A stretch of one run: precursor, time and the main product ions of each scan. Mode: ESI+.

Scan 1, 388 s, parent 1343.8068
683.3937 [999]; 684.3970 [432]; 685.4008 [113]

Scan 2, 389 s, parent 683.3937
339.1825 [97]; 340.1870 [25]; 367.1794 [310]; 368.1829 [82]; 369.1873 [7]; 639.4074 [7]; 655.3942 [8]; 665.3845 [12]; 683.3936 [999]

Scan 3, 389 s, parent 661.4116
133.0725 [198]; 151.0868 [233]; 179.0838 [999]; 218.1450 [199]; 293.1773 [208]; 407.2123 [287]; 625.3936 [553]; 626.3947 [216]; 643.4023 [498]; 644.4030 [240]

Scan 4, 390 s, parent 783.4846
319.2148 [11]; 339.1851 [18]; 465.2568 [31]; 466.2624 [17]; 467.2727 [281]; 468.2758 [103]; 469.2825 [29]; 471.3265 [63]; 781.4675 [118]; 783.4846 [999]

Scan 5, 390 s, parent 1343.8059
471.3232 [70]; 683.3952 [999]; 684.3976 [382]; 685.3972 [111]; 686.3915 [23]

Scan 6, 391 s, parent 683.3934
339.1824 [75]; 340.1871 [16]; 355.1774 [8]; 367.1784 [232]; 368.1810 [51]; 369.1909 [10]; 639.4055 [11]; 665.3832 [8]; 681.3879 [15]; 683.3946 [999]

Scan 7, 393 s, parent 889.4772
479.1989 [35]; 527.2938 [41]; 543.2898 [61]; 811.4397 [30]; 829.4544 [77]; 847.4747 [34]; 871.4684 [53]; 872.4703 [39]; 886.5223 [58]; 889.4765 [999]

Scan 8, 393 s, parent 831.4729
135.0895 [999]; 175.1256 [476]; 273.2065 [735]; 395.1764 [789]; 463.2069 [943]; 527.2948 [641]; 528.2995 [580]; 717.4196 [534]; 735.4230 [628]; 829.5223 [561]

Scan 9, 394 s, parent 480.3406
98.0635 [62]; 154.9843 [74]; 172.9990 [39]; 308.3185 [999]; 309.3227 [271]; 310.3259 [38]; 326.3297 [148]; 406.2998 [45]; 462.3349 [52]; 480.3412 [107]

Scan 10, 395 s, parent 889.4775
104.0750 [135]; 479.1995 [115]; 520.5076 [123]; 527.2927 [184]; 871.4610 [332]; 872.4670 [252]; 885.5203 [286]; 886.5214 [622]; 887.5233 [222]; 889.4781 [999]

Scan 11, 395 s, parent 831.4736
121.0717 [162]; 135.0894 [236]; 437.2243 [172]; 447.2105 [330]; 449.2274 [270]; 465.2229 [999]; 466.2268 [202]; 721.4478 [358]; 739.4559 [195]; 829.5220 [179]

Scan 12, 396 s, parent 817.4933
109.0701 [198]; 135.0890 [415]; 217.1756 [309]; 437.2263 [230]; 447.2112 [418]; 449.2262 [355]; 465.2223 [999]; 466.2253 [331]; 721.4499 [252]; 815.4811 [246]

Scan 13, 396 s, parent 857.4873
398.2021 [13]; 398.7025 [11]; 407.2098 [22]; 407.7128 [10]; 437.2203 [20]; 437.7219 [12]; 797.4642 [97]; 798.4671 [52]; 799.4722 [15]; 857.4866 [999]

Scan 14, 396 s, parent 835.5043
135.0889 [259]; 217.1764 [166]; 437.2263 [199]; 447.2116 [334]; 449.2269 [264]; 465.2220 [999]; 466.2251 [340]; 721.4479 [328]; 722.4510 [165]; 739.4590 [201]

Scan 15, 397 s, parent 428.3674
84.9931 [792]; 85.9974 [56]; 95.0530 [28]; 144.0757 [119]; 267.2509 [39]; 285.2665 [22]; 311.2811 [31]; 369.2914 [199]; 370.2940 [35]; 428.3668 [999]

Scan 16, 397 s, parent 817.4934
109.0697 [251]; 123.0870 [259]; 135.0886 [581]; 217.1762 [326]; 437.2210 [231]; 449.2254 [326]; 465.2233 [808]; 486.2896 [227]; 815.4819 [999]; 817.4866 [286]

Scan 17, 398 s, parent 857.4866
184.0516 [26]; 482.3571 [41]; 527.2940 [34]; 528.3001 [28]; 668.6044 [26]; 797.4610 [90]; 798.4713 [46]; 799.4742 [28]; 855.4684 [21]; 857.4943 [999]

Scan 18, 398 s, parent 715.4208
184.0502 [83]; 397.1920 [75]; 399.2046 [66]; 611.3996 [40]; 637.3855 [61]; 638.3913 [37]; 655.4010 [152]; 656.4050 [56]; 713.4053 [107]; 715.4196 [999]

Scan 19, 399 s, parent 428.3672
84.9931 [922]; 85.9966 [40]; 95.0518 [19]; 144.0751 [140]; 267.2520 [50]; 369.2903 [193]; 370.2953 [45]; 428.3671 [999]

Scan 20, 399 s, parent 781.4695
135.0894 [104]; 203.1610 [75]; 339.1834 [79]; 393.1971 [78]; 465.2572 [287]; 466.2593 [114]; 467.2712 [149]; 501.2601 [196]; 513.2578 [223]; 781.4700 [999]

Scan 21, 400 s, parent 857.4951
104.0740 [289]; 482.3546 [164]; 526.2943 [173]; 527.2937 [999]; 528.2949 [579]; 668.6071 [209]; 669.6108 [202]; 797.4693 [490]; 798.4943 [269]; 855.4680 [263]

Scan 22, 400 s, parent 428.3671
84.9930 [999]; 85.9960 [50]; 109.0679 [21]; 144.0759 [131]; 267.2524 [63]; 369.2915 [169]; 370.2962 [38]; 428.3667 [910]

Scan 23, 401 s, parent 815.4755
135.0891 [15]; 147.0894 [11]; 175.0514 [60]; 213.0710 [10]; 259.1529 [11]; 433.2343 [12]; 465.2231 [11]; 486.2892 [13]; 813.4622 [13]; 815.4753 [999]

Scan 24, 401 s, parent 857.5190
104.0745 [24]; 467.2749 [20]; 482.3561 [18]; 527.2953 [176]; 528.3001 [68]; 529.3033 [20]; 797.5012 [33]; 799.4830 [31]; 855.4693 [21]; 857.5206 [999]

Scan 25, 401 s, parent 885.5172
104.0761 [51]; 518.4896 [39]; 520.5079 [43]; 527.2950 [449]; 528.2985 [144]; 807.4871 [56]; 815.4730 [39]; 825.4904 [71]; 867.5062 [44]; 885.5172 [999]

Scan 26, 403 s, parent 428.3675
84.9935 [765]; 85.9979 [47]; 95.0508 [69]; 109.0700 [45]; 119.0554 [37]; 144.0746 [184]; 341.1634 [41]; 369.2903 [153]; 370.2903 [44]; 428.3663 [999]

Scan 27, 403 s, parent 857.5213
104.0747 [23]; 353.2000 [19]; 527.2953 [226]; 528.3009 [117]; 529.3063 [33]; 797.5010 [36]; 798.4982 [18]; 843.4726 [47]; 844.4762 [22]; 857.5215 [999]

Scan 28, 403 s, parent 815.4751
109.0686 [98]; 147.0894 [75]; 175.0529 [431]; 213.0704 [109]; 215.0887 [71]; 259.1538 [125]; 449.3031 [112]; 486.2901 [215]; 813.4632 [203]; 815.4767 [999]

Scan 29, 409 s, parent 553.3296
143.0583 [426]; 157.0750 [528]; 171.0938 [514]; 181.0786 [467]; 183.0938 [438]; 195.0947 [441]; 196.1031 [476]; 211.1280 [999]; 237.1457 [510]; 553.3294 [718]

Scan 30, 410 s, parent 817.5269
109.0701 [182]; 135.0896 [285]; 147.0918 [185]; 175.0522 [999]; 189.0705 [186]; 213.0734 [170]; 217.1755 [217]; 465.2592 [198]; 814.4718 [172]; 815.4773 [491]

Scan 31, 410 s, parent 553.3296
157.0759 [559]; 169.0777 [563]; 171.0929 [653]; 195.0951 [574]; 196.1030 [565]; 197.1105 [604]; 211.1282 [999]; 223.1290 [520]; 237.1470 [526]; 553.3301 [705]

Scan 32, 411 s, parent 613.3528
119.0556 [579]; 121.0715 [860]; 131.0553 [510]; 145.0736 [616]; 149.0706 [999]; 157.0756 [678]; 171.0939 [607]; 211.1280 [793]; 223.1296 [709]; 553.3295 [766]

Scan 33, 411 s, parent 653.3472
335.1808 [54]; 339.1823 [117]; 449.3898 [69]; 575.3130 [191]; 576.3187 [87]; 593.3238 [108]; 594.3428 [53]; 635.3329 [132]; 636.3427 [61]; 653.3465 [999]

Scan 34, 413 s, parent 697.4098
321.1697 [148]; 322.1784 [49]; 339.1833 [539]; 340.1859 [94]; 381.1969 [649]; 382.1977 [142]; 637.3859 [330]; 638.3868 [128]; 639.3985 [43]; 697.4085 [999]

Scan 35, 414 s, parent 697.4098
321.1699 [67]; 339.1823 [257]; 340.1831 [65]; 381.1924 [208]; 382.1950 [90]; 440.3069 [64]; 593.4001 [92]; 637.3867 [378]; 638.3881 [182]; 697.4083 [999]

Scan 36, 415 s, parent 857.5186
353.1992 [33]; 440.3111 [87]; 441.3141 [20]; 467.2729 [16]; 527.2959 [227]; 528.3001 [90]; 529.3029 [16]; 797.4715 [39]; 798.4719 [19]; 857.5178 [999]

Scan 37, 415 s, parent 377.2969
109.0322 [22]; 109.0716 [25]; 123.0515 [76]; 179.1203 [999]; 180.1233 [132]; 193.1375 [27]; 321.2345 [38]; 359.2841 [25]; 377.2960 [299]

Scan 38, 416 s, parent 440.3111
152.0422 [80]; 166.0588 [23]; 236.1434 [18]; 360.3150 [60]; 361.3156 [18]; 362.2941 [19]; 376.3104 [195]; 377.3134 [45]; 425.2893 [24]; 440.3116 [999]

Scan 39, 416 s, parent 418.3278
90.0019 [34]; 108.0158 [125]; 336.3152 [444]; 337.3186 [101]; 354.3268 [999]; 355.3291 [162]; 356.3336 [28]

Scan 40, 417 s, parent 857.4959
440.3118 [232]; 441.3148 [56]; 442.3134 [15]; 527.2962 [154]; 528.3003 [70]; 797.4659 [91]; 798.4694 [47]; 799.4774 [14]; 855.4696 [19]; 857.4922 [999]

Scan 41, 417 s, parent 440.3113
124.0071 [22]; 152.0429 [89]; 166.0611 [24]; 194.0951 [23]; 360.3171 [62]; 361.3139 [27]; 376.3094 [198]; 377.3130 [38]; 425.2892 [30]; 440.3113 [999]

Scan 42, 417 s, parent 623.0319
393.9626 [165]; 413.9709 [96]; 415.9649 [110]; 455.9837 [131]; 475.9881 [159]; 477.9850 [309]; 540.0037 [796]; 541.0071 [85]; 558.0152 [268]; 623.0316 [999]

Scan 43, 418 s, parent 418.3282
90.0025 [58]; 108.0169 [131]; 145.0715 [25]; 331.1971 [23]; 336.3156 [452]; 337.3210 [84]; 354.3268 [999]; 355.3299 [172]; 399.2781 [35]; 400.2807 [27]

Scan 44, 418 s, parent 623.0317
331.9422 [108]; 393.9635 [174]; 413.9687 [165]; 415.9655 [134]; 455.9825 [186]; 475.9896 [222]; 477.9851 [364]; 540.0035 [908]; 558.0158 [323]; 623.0320 [999]

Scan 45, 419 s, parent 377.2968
95.0526 [79]; 109.0340 [75]; 119.0562 [85]; 123.0506 [910]; 124.0538 [82]; 179.1208 [428]; 321.2299 [651]; 322.2333 [83]; 359.2855 [96]; 377.2950 [999]

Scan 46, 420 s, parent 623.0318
331.9433 [107]; 393.9621 [167]; 413.9699 [128]; 415.9658 [136]; 455.9818 [172]; 475.9894 [191]; 477.9847 [331]; 540.0042 [835]; 558.0157 [295]; 623.0319 [999]

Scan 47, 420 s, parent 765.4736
184.0513 [122]; 339.1819 [112]; 365.2036 [36]; 449.2614 [374]; 450.2665 [105]; 681.4159 [39]; 682.4145 [21]; 747.4615 [33]; 748.4767 [24]; 765.4725 [999]

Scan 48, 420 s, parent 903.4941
503.2564 [11]; 517.2726 [30]; 518.2771 [24]; 528.3068 [11]; 535.2302 [9]; 538.5192 [9]; 843.4702 [36]; 844.4852 [20]; 901.5129 [65]; 903.4953 [999]

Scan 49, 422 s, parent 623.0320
331.9429 [119]; 393.9635 [226]; 413.9712 [124]; 415.9658 [145]; 455.9818 [173]; 475.9896 [198]; 477.9853 [357]; 540.0040 [885]; 558.0156 [291]; 623.0322 [999]

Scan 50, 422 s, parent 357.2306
105.0376 [63]; 119.0549 [49]; 130.0521 [44]; 131.0568 [52]; 147.0903 [56]; 159.0926 [68]; 169.0802 [51]; 355.1796 [127]; 355.2185 [50]; 357.2310 [999]

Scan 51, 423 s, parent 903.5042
104.0755 [750]; 184.0504 [693]; 478.3249 [324]; 517.2742 [363]; 538.5299 [607]; 587.5458 [722]; 843.4780 [348]; 886.5874 [999]; 887.5974 [688]; 901.5005 [654]

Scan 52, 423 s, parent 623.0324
331.9425 [93]; 393.9634 [183]; 413.9698 [122]; 415.9654 [105]; 455.9832 [154]; 475.9879 [195]; 477.9850 [335]; 540.0044 [818]; 558.0152 [266]; 623.0319 [999]

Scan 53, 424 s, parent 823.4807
184.0511 [73]; 449.2597 [45]; 467.2743 [63]; 507.2692 [307]; 508.2725 [103]; 509.2833 [156]; 510.2872 [60]; 765.4782 [116]; 766.4808 [78]; 823.4804 [999]

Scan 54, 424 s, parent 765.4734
184.0509 [777]; 339.1837 [104]; 449.2632 [340]; 450.2635 [74]; 451.2794 [71]; 467.2630 [39]; 681.4167 [36]; 747.4738 [49]; 748.4508 [45]; 765.4728 [999]

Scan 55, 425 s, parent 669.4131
339.1826 [308]; 340.1884 [52]; 341.1928 [41]; 353.1990 [544]; 354.2014 [113]; 355.1789 [47]; 355.2102 [39]; 367.1815 [76]; 667.3997 [32]; 669.4127 [999]

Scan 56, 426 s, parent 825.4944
184.0501 [172]; 507.2670 [307]; 508.2696 [165]; 509.2768 [116]; 566.5483 [112]; 765.4762 [372]; 766.4763 [205]; 767.4863 [78]; 823.4808 [999]; 825.4971 [816]

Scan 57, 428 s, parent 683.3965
339.1813 [384]; 340.1865 [186]; 353.1922 [87]; 355.1750 [119]; 367.1801 [999]; 368.1829 [289]; 667.4000 [99]; 680.4708 [276]; 681.4815 [139]; 683.3931 [596]

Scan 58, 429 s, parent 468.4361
84.0454 [47]; 102.0592 [181]; 224.1807 [117]; 311.2824 [674]; 312.2847 [160]; 328.3080 [138]; 329.3130 [62]; 368.3440 [999]; 369.3476 [252]; 468.4367 [631]

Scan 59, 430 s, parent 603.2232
498.2015 [580]; 499.2072 [620]; 500.2123 [245]; 526.1948 [87]; 527.2047 [730]; 528.2082 [327]; 529.1888 [98]; 543.1992 [116]; 544.2071 [150]; 603.2233 [999]

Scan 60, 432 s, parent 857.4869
489.2233 [7]; 501.2222 [5]; 527.2951 [12]; 528.3026 [28]; 529.3068 [9]; 797.4639 [64]; 798.4676 [28]; 799.4667 [8]; 855.4872 [12]; 857.4862 [999]

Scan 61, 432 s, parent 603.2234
498.2022 [763]; 499.2079 [780]; 500.2137 [402]; 501.2216 [154]; 527.2043 [885]; 528.2070 [360]; 529.2124 [189]; 543.1989 [132]; 544.2081 [207]; 603.2224 [999]

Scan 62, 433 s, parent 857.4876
104.0743 [33]; 482.3574 [40]; 527.2919 [59]; 528.3019 [139]; 529.3066 [40]; 668.6093 [32]; 797.4658 [109]; 798.4720 [44]; 855.4694 [178]; 857.4860 [999]

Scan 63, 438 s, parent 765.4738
184.0511 [999]; 185.0539 [50]; 339.1806 [45]; 449.2615 [172]; 450.2654 [75]; 681.4091 [21]; 747.4654 [65]; 748.4634 [28]; 749.4785 [21]; 765.4737 [593]

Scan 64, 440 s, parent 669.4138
339.1819 [229]; 340.1880 [70]; 341.1981 [49]; 352.1895 [72]; 353.1990 [464]; 354.2032 [118]; 355.2180 [54]; 546.5211 [40]; 667.3986 [46]; 669.4130 [999]

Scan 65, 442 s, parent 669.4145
339.1813 [122]; 340.1883 [24]; 341.1951 [35]; 353.2001 [278]; 354.2030 [105]; 355.2077 [36]; 625.4221 [26]; 651.4099 [32]; 667.3959 [108]; 669.4136 [999]

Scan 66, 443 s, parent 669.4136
339.1824 [310]; 340.1868 [50]; 353.1982 [755]; 354.2024 [182]; 355.2092 [45]; 367.1840 [45]; 622.0341 [42]; 651.4081 [44]; 667.3986 [116]; 669.4141 [999]

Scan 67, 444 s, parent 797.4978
184.0510 [863]; 185.0536 [65]; 353.2005 [91]; 465.2542 [22]; 467.2724 [559]; 468.2734 [194]; 469.2788 [30]; 499.3578 [27]; 795.4790 [34]; 797.4973 [999]

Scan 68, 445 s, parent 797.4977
184.0508 [999]; 185.0529 [40]; 319.2139 [20]; 424.3133 [28]; 465.2530 [53]; 467.2717 [126]; 468.2787 [42]; 499.3564 [20]; 501.2216 [24]; 795.4818 [40]

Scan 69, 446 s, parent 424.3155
136.0444 [51]; 150.0626 [43]; 178.0961 [26]; 206.1320 [15]; 220.1478 [35]; 290.2311 [14]; 360.3135 [138]; 361.3145 [29]; 409.2895 [27]; 424.3153 [999]

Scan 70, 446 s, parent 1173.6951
499.3582 [16]; 697.4079 [52]; 698.4141 [26]; 797.4737 [10]; 857.4883 [486]; 858.4891 [236]; 859.4933 [87]; 860.5002 [19]; 1171.6792 [11]; 1173.6943 [999]

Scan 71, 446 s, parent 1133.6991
259.1539 [134]; 417.2007 [118]; 487.2434 [349]; 488.2468 [131]; 505.2566 [205]; 506.2586 [77]; 761.4828 [130]; 762.4830 [74]; 1131.6836 [999]; 1133.6899 [246]

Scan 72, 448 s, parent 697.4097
353.1989 [640]; 354.2023 [154]; 355.2029 [16]; 367.1786 [799]; 368.1819 [181]; 369.1867 [30]; 697.4092 [999]

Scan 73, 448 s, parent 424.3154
136.0446 [51]; 150.0628 [70]; 178.0965 [32]; 346.2975 [24]; 360.3148 [144]; 361.1932 [44]; 361.3148 [29]; 409.2933 [37]; 422.3003 [57]; 424.3160 [999]

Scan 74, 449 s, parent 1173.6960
499.3571 [89]; 697.4085 [359]; 698.4148 [157]; 699.4232 [49]; 727.4141 [24]; 857.4883 [188]; 858.4956 [132]; 859.4909 [46]; 1171.6600 [25]; 1173.6938 [999]

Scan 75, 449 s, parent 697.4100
353.1985 [756]; 354.2016 [158]; 365.1628 [26]; 367.1794 [995]; 368.1808 [200]; 369.1913 [25]; 695.3987 [61]; 697.4100 [999]

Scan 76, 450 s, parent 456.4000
84.9933 [797]; 85.9966 [50]; 108.0568 [40]; 123.0894 [49]; 144.0759 [180]; 295.2913 [36]; 361.2038 [36]; 397.3214 [231]; 454.2856 [37]; 456.4002 [999]

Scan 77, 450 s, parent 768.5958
184.0509 [999]; 185.0539 [61]; 339.1808 [35]; 449.2610 [215]; 450.2635 [82]; 451.2696 [20]; 765.4744 [446]; 766.4772 [260]; 768.5957 [54]

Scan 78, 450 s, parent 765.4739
184.0511 [999]; 185.0543 [52]; 339.1840 [63]; 449.2610 [268]; 450.2634 [75]; 765.4742 [637]

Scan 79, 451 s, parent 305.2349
79.0180 [357]; 91.0199 [353]; 93.0364 [612]; 105.0371 [539]; 107.0548 [498]; 119.0550 [537]; 121.0723 [393]; 133.0726 [674]; 147.0905 [999]; 171.0924 [403]

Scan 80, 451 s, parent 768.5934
184.0510 [999]; 185.0544 [55]; 339.1834 [23]; 449.2622 [141]; 450.2644 [36]; 765.4736 [366]; 766.4767 [211]; 768.5933 [71]

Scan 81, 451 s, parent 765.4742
124.9711 [33]; 184.0510 [999]; 185.0539 [43]; 339.1808 [41]; 449.2611 [211]; 450.2637 [60]; 765.4733 [568]

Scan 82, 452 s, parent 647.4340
264.2547 [828]; 343.1851 [387]; 361.1947 [395]; 379.2090 [232]; 502.4944 [815]; 503.4963 [375]; 520.5059 [999]; 521.5065 [355]; 522.5215 [908]; 523.5245 [233]

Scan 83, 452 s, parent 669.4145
338.1731 [80]; 339.1831 [309]; 340.1863 [57]; 353.1983 [527]; 354.2056 [483]; 355.2100 [140]; 546.5220 [51]; 667.3943 [54]; 667.5154 [46]; 669.4127 [999]

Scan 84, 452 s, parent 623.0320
331.9423 [103]; 393.9627 [180]; 413.9694 [119]; 415.9663 [113]; 455.9828 [152]; 475.9896 [193]; 477.9853 [304]; 540.0043 [823]; 558.0156 [260]; 623.0316 [999]

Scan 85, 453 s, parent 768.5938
184.0511 [999]; 185.0546 [58]; 449.2599 [88]; 450.2675 [33]; 765.4738 [191]; 766.4755 [111]; 768.5934 [68]

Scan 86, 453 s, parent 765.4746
184.0511 [999]; 185.0539 [31]; 339.1820 [27]; 449.2613 [87]; 450.2653 [33]; 765.4736 [228]

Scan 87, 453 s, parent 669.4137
339.1819 [258]; 340.1861 [46]; 353.1995 [531]; 354.2026 [136]; 355.1787 [105]; 528.5140 [24]; 622.0296 [23]; 651.3896 [40]; 667.3927 [27]; 669.4139 [999]

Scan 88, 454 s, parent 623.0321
331.9432 [107]; 393.9638 [191]; 413.9706 [127]; 415.9665 [135]; 455.9827 [178]; 475.9914 [207]; 477.9858 [346]; 540.0042 [920]; 558.0157 [318]; 623.0319 [999]

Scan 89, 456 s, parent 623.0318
331.9424 [83]; 393.9627 [148]; 413.9697 [106]; 415.9662 [112]; 455.9816 [146]; 475.9900 [161]; 477.9853 [282]; 540.0040 [806]; 558.0143 [264]; 623.0314 [999]

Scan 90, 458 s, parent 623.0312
393.9630 [157]; 413.9705 [90]; 415.9662 [100]; 455.9820 [131]; 475.9889 [152]; 477.9846 [270]; 540.0043 [776]; 541.0060 [96]; 558.0150 [262]; 623.0319 [999]

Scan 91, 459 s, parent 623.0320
331.9423 [87]; 393.9624 [171]; 413.9696 [107]; 415.9658 [96]; 455.9828 [149]; 475.9900 [164]; 477.9839 [290]; 540.0040 [787]; 558.0150 [273]; 623.0320 [999]

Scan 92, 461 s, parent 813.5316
467.2726 [44]; 527.2954 [566]; 528.2986 [189]; 529.3011 [39]; 753.5068 [15]; 813.5316 [999]

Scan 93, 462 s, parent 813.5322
184.0508 [37]; 467.2722 [53]; 468.2698 [26]; 509.2855 [26]; 527.2957 [769]; 528.2985 [253]; 529.3028 [52]; 810.4829 [23]; 811.5164 [22]; 813.5316 [999]

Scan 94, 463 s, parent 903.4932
104.0735 [47]; 184.0491 [84]; 313.2634 [45]; 538.5225 [39]; 587.5480 [66]; 844.4508 [38]; 899.4969 [68]; 900.5256 [82]; 901.5178 [70]; 903.4935 [999]

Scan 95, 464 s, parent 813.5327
184.0502 [49]; 467.2770 [36]; 509.2885 [53]; 527.2953 [999]; 528.3000 [334]; 529.3029 [90]; 795.5233 [38]; 810.4954 [38]; 811.5043 [125]; 813.5319 [812]

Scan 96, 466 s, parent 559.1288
158.9387 [8]; 223.0441 [10]; 225.0273 [9]; 286.9957 [14]; 299.0503 [13]; 355.0592 [9]; 357.0630 [12]; 388.2870 [8]; 556.3535 [24]; 559.1290 [999]

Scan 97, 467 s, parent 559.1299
224.0515 [14]; 225.0224 [20]; 285.9992 [15]; 287.9885 [12]; 355.0624 [11]; 356.0568 [13]; 357.0597 [30]; 556.3547 [30]; 557.3516 [18]; 559.1293 [999]

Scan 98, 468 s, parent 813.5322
184.0491 [61]; 333.2291 [49]; 467.2739 [88]; 509.2873 [61]; 527.2954 [999]; 528.2993 [306]; 529.3015 [94]; 795.5153 [30]; 811.5035 [99]; 813.5317 [821]

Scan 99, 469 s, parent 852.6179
113.1028 [56]; 184.0508 [285]; 428.3112 [57]; 429.3109 [46]; 665.5898 [71]; 667.6029 [999]; 668.6059 [506]; 669.6052 [156]; 849.5881 [88]; 850.5991 [70]

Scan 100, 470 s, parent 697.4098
159.0931 [119]; 175.0877 [81]; 184.0506 [103]; 203.0883 [77]; 333.2010 [162]; 353.1972 [211]; 367.1800 [282]; 509.4514 [75]; 694.4731 [88]; 697.4105 [999]

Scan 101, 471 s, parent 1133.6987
135.0889 [53]; 217.1776 [75]; 487.2430 [203]; 488.2461 [86]; 745.4130 [89]; 763.4279 [103]; 815.4725 [243]; 816.4775 [148]; 1131.6820 [999]; 1133.6896 [318]

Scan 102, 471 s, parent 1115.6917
297.1729 [175]; 717.4536 [269]; 745.4228 [225]; 763.4236 [470]; 764.4283 [195]; 797.4702 [291]; 798.4683 [192]; 1019.6501 [236]; 1113.6722 [999]; 1115.6810 [333]

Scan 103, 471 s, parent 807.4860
184.0515 [121]; 339.1840 [193]; 340.1851 [63]; 431.2480 [163]; 432.2560 [48]; 527.2977 [32]; 747.4628 [999]; 748.4656 [506]; 749.4699 [144]; 807.4824 [255]

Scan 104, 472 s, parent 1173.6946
311.0310 [14]; 341.1970 [16]; 451.2611 [15]; 625.4159 [19]; 791.5762 [15]; 857.4435 [17]; 857.4954 [46]; 858.4918 [39]; 1171.6989 [33]; 1173.6931 [999]

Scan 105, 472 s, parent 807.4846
184.0506 [213]; 339.1804 [211]; 340.1853 [50]; 431.2536 [137]; 432.2554 [36]; 527.3003 [40]; 747.4614 [999]; 748.4654 [630]; 749.4702 [137]; 807.4803 [194]

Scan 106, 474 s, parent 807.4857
184.0517 [207]; 339.1818 [245]; 340.1857 [45]; 431.2508 [147]; 667.5963 [41]; 747.4609 [999]; 748.4653 [712]; 749.4686 [179]; 805.5735 [42]; 807.4808 [239]

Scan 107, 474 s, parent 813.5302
184.0518 [610]; 304.1894 [126]; 527.2960 [325]; 528.3041 [856]; 529.3057 [123]; 750.4683 [158]; 759.5372 [174]; 810.4889 [155]; 811.5034 [863]; 813.5352 [999]

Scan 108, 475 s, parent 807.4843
184.0505 [285]; 196.0526 [77]; 339.1814 [179]; 431.2499 [76]; 667.6048 [39]; 747.3780 [36]; 747.4633 [999]; 748.4677 [529]; 749.4734 [175]; 807.4808 [276]

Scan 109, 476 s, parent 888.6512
104.0739 [461]; 184.0513 [275]; 350.0362 [122]; 368.0447 [176]; 482.3578 [179]; 510.3918 [237]; 520.5079 [242]; 521.5089 [171]; 701.6015 [131]; 888.6496 [999]

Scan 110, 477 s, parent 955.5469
184.0498 [9]; 333.2346 [9]; 347.0892 [7]; 355.1783 [15]; 517.2732 [10]; 679.3337 [125]; 680.3404 [47]; 681.3362 [12]; 793.4879 [11]; 955.5464 [999]

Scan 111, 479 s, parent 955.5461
184.0482 [15]; 325.1983 [9]; 541.3662 [28]; 641.4111 [11]; 653.3174 [55]; 654.3133 [21]; 679.3360 [37]; 705.3427 [18]; 793.4877 [11]; 955.5470 [999]

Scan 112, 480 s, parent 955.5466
491.2577 [17]; 541.3710 [32]; 625.4256 [11]; 641.4170 [11]; 653.3168 [73]; 654.3212 [25]; 705.3492 [31]; 706.3409 [11]; 953.5862 [13]; 955.5453 [999]

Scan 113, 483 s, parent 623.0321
339.1815 [148]; 393.9627 [181]; 413.9700 [128]; 415.9644 [108]; 455.9821 [166]; 475.9889 [168]; 477.9853 [316]; 540.0035 [804]; 558.0161 [249]; 623.0319 [999]

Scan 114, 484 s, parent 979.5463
184.0484 [14]; 403.2509 [19]; 405.1259 [13]; 625.4181 [20]; 677.3157 [74]; 678.3170 [19]; 705.3453 [81]; 706.3522 [27]; 975.6490 [12]; 979.5468 [999]

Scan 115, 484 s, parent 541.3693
97.0321 [26]; 200.9296 [25]; 256.2476 [70]; 264.2546 [43]; 284.2790 [40]; 311.2802 [42]; 313.2939 [31]; 403.2495 [168]; 404.2621 [41]; 541.3688 [999]

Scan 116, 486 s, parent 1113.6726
86.0637 [19]; 252.8678 [19]; 397.2329 [20]; 487.2467 [35]; 762.4109 [22]; 790.5648 [24]; 797.4509 [84]; 798.4734 [47]; 1111.6559 [42]; 1113.6750 [999]

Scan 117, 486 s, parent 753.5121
184.0517 [142]; 319.2141 [225]; 361.2643 [399]; 362.2682 [152]; 392.2874 [133]; 467.2723 [952]; 468.2784 [535]; 469.2779 [145]; 751.4869 [157]; 753.5085 [999]

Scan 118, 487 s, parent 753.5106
184.0494 [77]; 319.2131 [149]; 361.2639 [310]; 362.2664 [91]; 392.2846 [98]; 467.2725 [995]; 468.2780 [455]; 469.2806 [122]; 751.4944 [118]; 753.5090 [999]

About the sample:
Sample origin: Sarcophyton glaucum
Mass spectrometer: maXis
Method: C18 reverse phase, ESI positive, maXis
Extract: dichloromethane-methanol (1:1)
Latitude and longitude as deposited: 7.18 N, 134.36 E
Genotype: clade F
Material: soft coral tissue, dried
Dataset: Sarcophyton coral samples from Palau
Accession: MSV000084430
